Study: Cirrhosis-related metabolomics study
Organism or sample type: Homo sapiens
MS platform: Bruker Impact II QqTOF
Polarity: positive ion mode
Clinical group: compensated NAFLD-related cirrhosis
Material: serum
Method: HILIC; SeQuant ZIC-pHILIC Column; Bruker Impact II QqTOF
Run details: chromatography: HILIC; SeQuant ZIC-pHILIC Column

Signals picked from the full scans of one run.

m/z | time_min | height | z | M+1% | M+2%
707.434 | 6.89 | 5.0e2 | - | - | -
168.069 | 6.89 | 4.5e2 | - | - | -
519.326 | 6.93 | 1.5e3 | - | - | -
635.404 | 6.93 | 6.8e2 | - | - | -
594.868 | 6.93 | 6.4e2 | - | - | -
132.066 | 6.93 | 5.9e2 | - | - | -
116.072 | 6.93 | 5.3e2 | - | - | -
539.329 | 6.93 | 4.5e2 | - | - | -
655.322 | 6.98 | 8.7e2 | - | - | -
418.243 | 6.98 | 8.0e2 | - | - | -
394.197 | 6.98 | 7.7e2 | - | - | -
683.434 | 6.98 | 7.7e2 | - | - | -
621.892 | 6.98 | 3.9e2 | - | - | -
959.627 | 7.08 | 4.7e2 | - | - | -
247.093 | 7.12 | 6.7e2 | - | - | -
115.050 | 7.12 | 1.1e3 | - | - | -
547.293 | 7.12 | 8.5e2 | - | - | -
499.312 | 7.14 | 1.1e3 | - | - | -
79.076 | 7.14 | 6.6e2 | - | - | -
519.283 | 7.19 | 1.9e3 | - | - | -
742.478 | 7.19 | 9.1e2 | - | - | -
521.299 | 7.19 | 6.7e2 | - | - | -
380.256 | 7.19 | 5.5e2 | - | - | -
496.240 | 7.19 | 5.1e2 | - | - | -
690.565 | 7.24 | 5.3e2 | - | - | -
500.316 | 7.24 | 5.0e2 | - | - | -
188.070 | 7.30 | 1.7e3 | - | - | -
934.612 | 7.30 | 9.6e2 | - | - | -
154.017 | 7.30 | 8.5e2 | - | - | -
157.072 | 7.35 | 7.5e2 | - | - | -
172.133 | 7.35 | 5.9e2 | - | - | -
441.239 | 7.35 | 5.0e2 | - | - | -
184.133 | 7.39 | 1.3e3 | - | - | -
456.309 | 7.44 | 1.0e3 | - | - | -
231.098 | 7.44 | 7.7e2 | - | - | -
131.118 | 7.44 | 5.9e2 | - | - | -
729.590 | 7.44 | 5.7e2 | - | - | -
889.568 | 7.49 | 5.3e2 | - | - | -
518.324 | 7.54 | 1.8e3 | - | - | -
787.598 | 7.54 | 9.0e2 | - | - | -
147.065 | 7.54 | 7.0e2 | - | - | -
944.601 | 7.54 | 6.6e2 | - | - | -
707.427 | 7.54 | 5.5e2 | - | - | -
311.202 | 7.54 | 5.2e2 | - | - | -
795.171 | 7.54 | 4.9e2 | - | - | -
715.449 | 7.54 | 4.7e2 | - | - | -
509.384 | 7.59 | 1.2e3 | - | - | -
769.468 | 7.59 | 4.5e2 | - | - | -
658.409 | 7.59 | 4.2e2 | - | - | -
546.354 | 7.64 | 1.7e3 | - | - | -
148.043 | 7.64 | 9.6e2 | - | - | -
228.196 | 7.64 | 7.9e2 | - | - | -
421.272 | 7.64 | 7.4e2 | - | - | -
540.296 | 7.69 | 1.9e3 | - | - | -
244.132 | 7.69 | 7.8e2 | - | - | -
564.295 | 7.69 | 7.5e2 | - | - | -
190.082 | 7.69 | 7.2e2 | - | - | -
315.234 | 7.69 | 6.3e2 | - | - | -
246.207 | 7.74 | 1.9e3 | - | - | -
511.391 | 7.74 | 8.6e2 | - | - | -
478.292 | 7.74 | 8.0e2 | - | - | -
116.071 | 7.74 | 6.9e2 | - | - | -
566.312 | 7.74 | 6.6e2 | - | - | -
477.282 | 7.74 | 6.4e2 | - | - | -
168.069 | 7.74 | 6.4e2 | - | - | -
735.459 | 7.74 | 5.3e2 | - | - | -
114.066 | 7.79 | 2.0e3 | - | - | -
129.066 | 7.79 | 1.1e3 | - | - | -
705.584 | 7.79 | 8.5e2 | - | - | -
874.552 | 7.79 | 5.8e2 | - | - | -
547.358 | 7.79 | 5.7e2 | - | - | -
460.257 | 7.79 | 5.6e2 | - | - | -
1000.636 | 7.79 | 5.3e2 | - | - | -
147.076 | 7.83 | 8.7e2 | - | - | -
481.353 | 7.83 | 5.4e2 | - | - | -
114.055 | 7.88 | 1.6e3 | - | - | -
439.282 | 7.88 | 7.2e2 | - | - | -
120.081 | 7.88 | 5.9e2 | - | - | -
139.050 | 7.91 | 4.7e2 | - | - | -
810.596 | 7.95 | 5.1e2 | - | - | -
788.608 | 7.95 | 4.5e2 | - | - | -
282.101 | 8.00 | 1.5e3 | - | - | -
201.112 | 8.00 | 8.6e2 | - | - | -
121.123 | 8.00 | 4.2e2 | - | - | -
621.317 | 8.05 | 2.3e3 | 1 | 38 | -
159.076 | 8.05 | 1.2e3 | - | - | -
645.316 | 8.05 | 9.4e2 | - | - | -
455.297 | 8.05 | 8.6e2 | - | - | -
172.097 | 8.05 | 8.0e2 | - | - | -
183.102 | 8.09 | 5.8e2 | - | - | -
625.350 | 8.09 | 4.4e2 | - | - | -
148.061 | 8.13 | 7.6e2 | - | - | -
182.102 | 8.17 | 2.2e3 | - | - | -
613.418 | 8.17 | 2.0e3 | 1 | 40 | -
176.139 | 8.17 | 1.9e3 | - | - | -
222.097 | 8.17 | 1.9e3 | - | - | -
140.068 | 8.17 | 1.8e3 | - | - | -
186.076 | 8.17 | 7.5e2 | - | - | -
409.233 | 8.21 | 5.7e2 | - | - | -
418.241 | 8.24 | 4.1e2 | - | - | -
209.056 | 8.29 | 2.3e3 | - | - | -
155.045 | 8.29 | 1.1e3 | - | - | -
241.082 | 8.29 | 1.1e3 | - | - | -
240.098 | 8.31 | 5.4e2 | - | - | -
387.189 | 8.35 | 1.0e3 | - | - | -
144.982 | 8.40 | 6.3e2 | - | - | -
394.245 | 8.42 | 7.6e2 | - | - | -
315.232 | 8.42 | 6.9e2 | - | - | -
729.588 | 8.44 | 5.0e2 | - | - | -
478.294 | 8.47 | 5.6e2 | - | - | -
132.066 | 8.47 | 9.9e2 | - | - | -
421.273 | 8.47 | 5.0e2 | - | - | -
125.071 | 8.50 | 5.3e2 | - | - | -
477.285 | 8.50 | 5.2e2 | - | - | -
311.201 | 8.50 | 8.0e2 | - | - | -
105.030 | 8.53 | 1.3e3 | - | - | -
460.258 | 8.53 | 4.7e2 | - | - | -
303.192 | 8.54 | 1.8e3 | - | - | -
294.155 | 8.54 | 9.0e2 | - | - | -
201.113 | 8.54 | 7.4e2 | - | - | -
186.113 | 8.54 | 3.7e2 | - | - | -
105.030 | 8.58 | 1.3e3 | - | - | -
290.087 | 8.58 | 8.3e2 | - | - | -
347.125 | 8.58 | 7.4e2 | - | - | -
114.128 | 8.61 | 8.5e2 | - | - | -
160.097 | 8.61 | 7.8e2 | - | - | -
160.133 | 8.64 | 1.0e3 | - | - | -
281.114 | 8.64 | 5.6e2 | - | - | -
439.280 | 8.64 | 4.6e2 | - | - | -
148.097 | 8.69 | 1.9e3 | - | - | -
88.022 | 8.74 | 1.0e3 | - | - | -
135.065 | 8.74 | 8.1e2 | - | - | -
156.076 | 8.79 | 1.4e3 | - | - | -
204.087 | 8.88 | 7.7e2 | - | - | -
600.329 | 8.93 | 2.3e3 | - | - | -
576.329 | 8.93 | 2.1e3 | - | - | -
162.113 | 8.93 | 1.7e3 | - | - | -
602.345 | 8.93 | 1.0e3 | - | - | -
121.065 | 8.93 | 7.6e2 | - | - | -
148.076 | 8.98 | 1.2e3 | - | - | -
105.045 | 8.98 | 8.2e2 | - | - | -
511.361 | 8.98 | 4.3e2 | - | - | -
550.315 | 9.03 | 2.1e3 | - | - | -
574.314 | 9.03 | 1.1e3 | - | - | -
735.457 | 9.03 | 6.1e2 | - | - | -
552.331 | 9.08 | 1.6e3 | - | - | -
423.185 | 9.08 | 1.0e3 | - | - | -
155.011 | 9.13 | 1.0e3 | - | - | -
707.426 | 9.13 | 7.6e2 | - | - | -
221.093 | 9.18 | 8.7e2 | - | - | -
161.080 | 9.18 | 5.8e2 | - | - | -
181.071 | 9.23 | 1.4e3 | - | - | -
346.150 | 9.23 | 8.7e2 | - | - | -
510.390 | 9.27 | 1.6e3 | 1 | 41 | -
734.567 | 9.27 | 7.8e2 | - | - | -
770.598 | 9.27 | 4.5e2 | - | - | -
812.616 | 9.32 | 1.4e3 | - | - | -
133.060 | 9.32 | 1.3e3 | - | - | -
499.216 | 9.32 | 1.3e3 | - | - | -
84.081 | 9.32 | 1.2e3 | - | - | -
808.587 | 9.32 | 1.0e3 | 1 | 53 | -
590.346 | 9.32 | 8.6e2 | - | - | -
744.587 | 9.32 | 7.3e2 | - | - | -
217.097 | 9.32 | 6.7e2 | - | - | -
806.562 | 9.32 | 6.7e2 | - | - | -
228.195 | 9.32 | 6.2e2 | - | - | -
756.556 | 9.32 | 4.8e2 | - | - | -
810.599 | 9.37 | 2.1e3 | 1 | 47 | -
689.560 | 9.37 | 1.9e3 | 1 | 53 | -
729.587 | 9.37 | 1.2e3 | - | - | -
731.605 | 9.37 | 1.1e3 | 1 | 61 | -
343.190 | 9.37 | 8.2e2 | - | - | -
785.651 | 9.37 | 6.8e2 | - | - | -
768.594 | 9.37 | 6.3e2 | - | - | -
282.099 | 9.42 | 1.3e3 | - | - | -
294.154 | 9.42 | 1.1e3 | - | - | -
426.360 | 9.42 | 9.6e2 | - | - | -
730.597 | 9.42 | 8.8e2 | - | - | -
813.677 | 9.42 | 8.0e2 | - | - | -
734.567 | 9.42 | 7.8e2 | - | - | -
400.342 | 9.47 | 2.2e3 | - | - | -
154.053 | 9.47 | 9.9e2 | - | - | -
424.343 | 9.47 | 9.4e2 | - | - | -
215.139 | 9.47 | 5.5e2 | - | - | -
143.118 | 9.57 | 2.4e3 | - | - | -
109.029 | 9.57 | 1.7e3 | - | - | -
144.065 | 9.57 | 1.2e3 | - | - | -
86.060 | 9.62 | 2.1e3 | - | - | -
411.251 | 9.67 | 7.9e2 | - | - | -
454.297 | 9.71 | 5.4e2 | - | - | -
120.081 | 9.71 | 5.2e2 | - | - | -
148.114 | 9.75 | 6.2e2 | - | - | -
263.060 | 9.75 | 6.0e2 | - | - | -
133.070 | 9.75 | 2.1e3 | - | - | -
83.061 | 9.75 | 2.1e3 | - | - | -
152.037 | 9.75 | 1.2e3 | - | - | -
149.026 | 9.80 | 1.6e3 | - | - | -
123.081 | 9.80 | 1.5e3 | - | - | -
151.075 | 9.80 | 1.5e3 | - | - | -
74.024 | 9.80 | 1.3e3 | - | - | -
115.087 | 9.80 | 6.0e2 | - | - | -
760.590 | 9.85 | 1.3e3 | - | - | -
99.044 | 9.85 | 1.2e3 | - | - | -
703.567 | 9.85 | 9.8e2 | - | - | -
69.034 | 9.85 | 8.2e2 | - | - | -
213.112 | 9.89 | 1.2e3 | - | - | -
784.580 | 9.89 | 9.7e2 | - | - | -
497.346 | 9.89 | 4.8e2 | - | - | -
782.569 | 9.89 | 4.3e2 | - | - | -
300.129 | 9.94 | 1.7e3 | - | - | -
117.055 | 9.94 | 8.8e2 | - | - | -
157.170 | 9.99 | 8.0e2 | - | - | -
190.119 | 10.04 | 2.2e3 | - | - | -
204.056 | 10.04 | 1.8e3 | - | - | -
219.026 | 10.04 | 1.2e3 | - | - | -
322.110 | 10.04 | 1.1e3 | - | - | -
131.117 | 10.09 | 1.2e3 | - | - | -
300.278 | 10.09 | 8.1e2 | - | - | -
141.040 | 10.09 | 6.4e2 | - | - | -
159.050 | 10.14 | 1.1e3 | - | - | -
221.088 | 10.14 | 5.9e2 | - | - | -
332.144 | 10.14 | 5.1e2 | - | - | -
117.114 | 10.18 | 2.3e3 | - | - | -
213.098 | 10.18 | 1.9e3 | - | - | -
171.095 | 10.18 | 8.0e2 | - | - | -
123.055 | 10.23 | 8.0e2 | - | - | -
444.057 | 10.28 | 2.1e3 | - | - | -
448.051 | 10.28 | 1.6e3 | - | - | -
181.037 | 10.28 | 1.5e3 | - | - | -
340.048 | 10.28 | 1.4e3 | - | - | -
909.408 | 10.28 | 1.2e3 | - | - | -
908.079 | 10.28 | 1.2e3 | - | - | -
101.035 | 10.28 | 1.2e3 | - | - | -
820.404 | 10.28 | 1.1e3 | - | - | -
71.037 | 10.28 | 1.1e3 | - | - | -
765.074 | 10.28 | 1.0e3 | - | - | -
872.079 | 10.28 | 1.0e3 | - | - | -
607.557 | 10.28 | 9.7e2 | - | - | -
472.557 | 10.28 | 7.8e2 | - | - | -
729.403 | 10.28 | 5.2e2 | - | - | -
739.570 | 10.32 | 2.2e3 | - | - | -
738.569 | 10.32 | 2.2e3 | - | - | -
821.068 | 10.32 | 2.2e3 | 1 | 74 | 52
820.068 | 10.32 | 2.1e3 | - | - | -
790.574 | 10.32 | 2.1e3 | - | - | -
707.072 | 10.32 | 1.9e3 | - | - | -
741.565 | 10.32 | 1.9e3 | 1 | 69 | 44
553.060 | 10.32 | 1.8e3 | - | - | -
819.071 | 10.32 | 1.7e3 | - | - | -
338.051 | 10.32 | 1.7e3 | - | - | -
737.570 | 10.32 | 1.7e3 | - | - | -
311.200 | 10.32 | 1.6e3 | - | - | -
551.063 | 10.32 | 1.6e3 | - | - | -
445.055 | 10.32 | 1.6e3 | - | - | -
503.052 | 10.32 | 1.4e3 | - | - | -
447.054 | 10.32 | 1.4e3 | - | - | -
767.071 | 10.32 | 1.4e3 | - | - | -
766.067 | 10.32 | 1.4e3 | - | - | -
147.023 | 10.32 | 1.4e3 | - | - | -
873.073 | 10.32 | 1.4e3 | - | - | -
874.072 | 10.32 | 1.4e3 | 1 | 78 | -
101.023 | 10.32 | 1.3e3 | - | - | -
768.064 | 10.32 | 1.3e3 | 1 | 71 | -
315.232 | 10.32 | 1.3e3 | - | - | -
666.054 | 10.32 | 1.3e3 | - | - | -
789.574 | 10.32 | 1.2e3 | - | - | -
910.075 | 10.32 | 1.2e3 | - | - | -
818.075 | 10.32 | 1.2e3 | - | - | -
721.055 | 10.32 | 1.2e3 | - | - | -
654.070 | 10.32 | 1.2e3 | - | - | -
718.055 | 10.32 | 1.1e3 | - | - | -
495.062 | 10.32 | 1.1e3 | - | - | -
910.743 | 10.32 | 1.1e3 | - | - | -
601.068 | 10.32 | 1.1e3 | - | - | -
911.405 | 10.32 | 1.0e3 | - | - | -
606.560 | 10.32 | 9.8e2 | - | - | -
579.562 | 10.32 | 9.3e2 | - | - | -
906.743 | 10.32 | 9.3e2 | - | - | -
602.072 | 10.32 | 8.3e2 | - | - | -
871.076 | 10.32 | 8.0e2 | - | - | -
161.091 | 10.32 | 8.0e2 | - | - | -
471.557 | 10.32 | 7.6e2 | - | - | -
214.093 | 10.32 | 6.9e2 | - | - | -
793.065 | 10.32 | 6.8e2 | - | - | -
577.563 | 10.32 | 6.7e2 | - | - | -
128.071 | 10.32 | 6.7e2 | - | - | -
86.097 | 10.32 | 6.2e2 | - | - | -
167.070 | 10.38 | 2.2e3 | - | - | -
611.056 | 10.38 | 2.1e3 | - | - | -
336.054 | 10.38 | 9.1e2 | - | - | -
732.072 | 10.38 | 8.0e2 | - | - | -
450.049 | 10.38 | 7.8e2 | - | - | -
794.067 | 10.38 | 7.4e2 | - | - | -
128.018 | 10.43 | 1.8e3 | - | - | -
473.558 | 10.43 | 8.1e2 | - | - | -
442.060 | 10.43 | 6.6e2 | - | - | -
70.065 | 10.52 | 2.0e3 | - | - | -
114.055 | 10.52 | 1.7e3 | - | - | -
133.098 | 10.52 | 1.2e3 | - | - | -
106.087 | 10.52 | 6.9e2 | - | - | -
295.114 | 10.57 | 1.9e3 | - | - | -
524.370 | 10.57 | 7.8e2 | - | - | -
496.340 | 10.60 | 1.2e3 | - | - | -
268.103 | 10.60 | 5.2e2 | - | - | -
192.024 | 10.65 | 7.1e2 | - | - | -
252.108 | 10.69 | 2.3e3 | - | - | -
328.140 | 10.69 | 2.3e3 | 1 | 19 | -
292.104 | 10.69 | 2.2e3 | 1 | 28 | -
276.144 | 10.69 | 1.8e3 | - | - | -
128.032 | 10.69 | 1.2e3 | - | - | -
155.042 | 10.69 | 8.8e2 | - | - | -
124.087 | 10.69 | 8.6e2 | - | - | -
152.032 | 10.69 | 6.7e2 | - | - | -
117.114 | 10.74 | 2.1e3 | - | - | -
367.149 | 10.74 | 4.2e2 | - | - | -
263.085 | 10.79 | 1.6e3 | - | - | -
156.026 | 10.84 | 2.0e3 | - | - | -
178.008 | 10.84 | 8.0e2 | - | - | -
156.076 | 10.84 | 5.2e2 | - | - | -
126.102 | 10.87 | 5.3e2 | - | - | -
191.066 | 10.88 | 1.3e3 | - | - | -
302.122 | 10.88 | 6.5e2 | - | - | -
213.048 | 10.88 | 4.3e2 | - | - | -
274.090 | 10.91 | 9.7e2 | - | - | -
175.119 | 10.91 | 5.9e2 | - | - | -
332.141 | 10.91 | 7.9e2 | - | - | -
219.028 | 10.91 | 5.2e2 | - | - | -
344.136 | 10.94 | 6.6e2 | - | - | -
157.170 | 10.94 | 6.2e2 | - | - | -
176.066 | 10.94 | 9.1e2 | - | - | -
171.096 | 10.99 | 9.0e2 | - | - | -
203.076 | 11.01 | 9.4e2 | - | - | -
141.039 | 11.01 | 8.7e2 | - | - | -
367.151 | 11.01 | 5.9e2 | - | - | -
161.065 | 11.01 | 5.5e2 | - | - | -
282.119 | 11.03 | 9.3e2 | - | - | -
161.028 | 11.03 | 4.5e2 | - | - | -
344.133 | 11.04 | 1.1e3 | - | - | -
201.060 | 11.04 | 6.0e2 | - | - | -
116.986 | 11.08 | 9.7e2 | - | - | -
311.200 | 11.08 | 6.6e2 | - | - | -
200.022 | 11.13 | 5.9e2 | - | - | -
175.027 | 11.14 | 1.5e3 | - | - | -
262.038 | 11.14 | 7.7e2 | - | - | -
86.097 | 11.14 | 5.9e2 | - | - | -
101.009 | 11.14 | 5.0e2 | - | - | -
157.017 | 11.14 | 1.9e3 | - | - | -
124.087 | 11.15 | 7.2e2 | - | - | -
221.086 | 11.15 | 6.9e2 | - | - | -
332.140 | 11.15 | 5.7e2 | - | - | -
158.996 | 11.19 | 1.0e3 | - | - | -
159.050 | 11.19 | 1.2e3 | - | - | -
177.007 | 11.22 | 9.9e2 | - | - | -
217.038 | 11.24 | 8.9e2 | - | - | -
428.279 | 11.24 | 4.2e2 | - | - | -
220.083 | 11.25 | 5.2e2 | - | - | -
119.090 | 11.27 | 6.0e2 | - | - | -
235.050 | 11.27 | 5.1e2 | - | - | -
212.097 | 11.27 | 5.7e2 | - | - | -
496.338 | 11.27 | 5.4e2 | - | - | -
140.002 | 11.35 | 7.4e2 | - | - | -
220.079 | 11.35 | 4.8e2 | - | - | -
128.071 | 11.38 | 4.2e2 | - | - | -
328.140 | 11.39 | 5.6e2 | - | - | -
315.233 | 11.43 | 5.0e2 | - | - | -
125.071 | 11.46 | 4.8e2 | - | - | -
428.279 | 11.51 | 4.9e2 | - | - | -
332.141 | 11.53 | 8.8e2 | - | - | -
119.089 | 11.53 | 4.2e2 | - | - | -
102.055 | 11.54 | 5.7e2 | - | - | -
130.109 | 11.55 | 4.6e2 | - | - | -
116.071 | 11.62 | 6.9e2 | - | - | -
217.037 | 11.62 | 5.7e2 | - | - | -
221.089 | 11.63 | 5.1e2 | - | - | -
203.075 | 11.74 | 4.7e2 | - | - | -
177.008 | 11.77 | 5.2e2 | - | - | -
124.087 | 11.79 | 6.9e2 | - | - | -
116.986 | 11.79 | 6.6e2 | - | - | -
393.239 | 11.80 | 3.5e2 | - | - | -
141.039 | 11.80 | 5.8e2 | - | - | -
452.278 | 11.80 | 3.9e2 | - | - | -
217.037 | 11.83 | 5.3e2 | - | - | -
311.201 | 11.83 | 6.0e2 | - | - | -
177.006 | 11.84 | 6.0e2 | - | - | -
175.027 | 11.91 | 6.9e2 | - | - | -
119.089 | 11.96 | 5.6e2 | - | - | -
124.086 | 11.96 | 4.4e2 | - | - | -
311.198 | 11.97 | 4.9e2 | - | - | -
132.102 | 12.00 | 6.6e2 | - | - | -
102.128 | 12.00 | 5.5e2 | - | - | -
141.039 | 12.03 | 6.4e2 | - | - | -
263.012 | 12.09 | 8.7e2 | - | - | -
159.050 | 12.09 | 6.2e2 | - | - | -
315.231 | 12.11 | 6.7e2 | - | - | -
111.075 | 12.16 | 6.0e2 | - | - | -
243.026 | 12.19 | 3.8e2 | - | - | -
311.147 | 12.21 | 8.5e2 | - | - | -
298.053 | 12.26 | 6.9e2 | - | - | -
177.007 | 12.26 | 5.2e2 | - | - | -
393.240 | 12.26 | 5.1e2 | - | - | -
